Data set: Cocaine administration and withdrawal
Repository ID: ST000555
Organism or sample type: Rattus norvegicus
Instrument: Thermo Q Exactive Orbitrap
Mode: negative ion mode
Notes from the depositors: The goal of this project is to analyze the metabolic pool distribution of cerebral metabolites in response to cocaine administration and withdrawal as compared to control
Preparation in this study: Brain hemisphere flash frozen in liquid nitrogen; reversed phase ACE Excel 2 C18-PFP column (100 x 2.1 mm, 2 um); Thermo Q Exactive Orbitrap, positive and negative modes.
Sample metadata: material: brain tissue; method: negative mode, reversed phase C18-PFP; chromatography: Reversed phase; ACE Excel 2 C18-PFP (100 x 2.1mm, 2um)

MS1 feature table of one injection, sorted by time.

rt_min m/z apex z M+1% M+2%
5.90 918.9 1.3e4 - - -
5.90 609.2 1.2e4 - - -
5.90 856.7 1.2e4 - - -
5.90 868.9 1.1e4 - - -
5.90 930.2 1.1e4 - - -
5.90 935.7 1.0e4 - - -
5.90 836.1 7.0e3 - - -
5.90 911.6 6.9e3 - - -
5.91 826.9 2.1e4 - - -
5.91 756.7 1.8e4 - - -
5.91 382.4 1.7e4 - - -
5.91 889.0 1.5e4 - - -
5.91 780.4 7.5e3 - - -
5.91 783.5 6.6e3 - - -
5.91 935.2 6.3e3 - - -
5.91 867.6 6.0e3 - - -
5.91 337.5 2.8e4 1 28 -
5.91 654.4 2.6e4 - - -
5.91 818.1 2.4e4 - - -
5.91 883.2 1.7e4 - - -
5.91 872.1 1.4e4 - - -
5.91 607.6 1.1e4 - - -
5.91 557.6 9.1e3 - - -
5.91 629.3 8.9e3 - - -
5.91 747.5 7.3e3 - - -
5.91 437.5 6.7e3 - - -
5.91 989.4 5.8e3 - - -
5.92 681.5 3.2e4 - - -
5.92 570.0 3.1e4 1 38 -
5.92 826.1 2.4e4 - - -
5.92 633.3 1.6e4 - - -
5.92 862.8 1.5e4 - - -
5.92 353.2 1.5e4 - - -
5.92 309.3 1.1e4 - - -
5.92 651.0 1.0e4 - - -
5.92 639.4 1.0e4 - - -
5.92 241.2 9.2e3 - - -
5.92 667.5 8.8e3 - - -
5.92 986.7 8.5e3 - - -
5.92 336.5 8.3e3 - - -
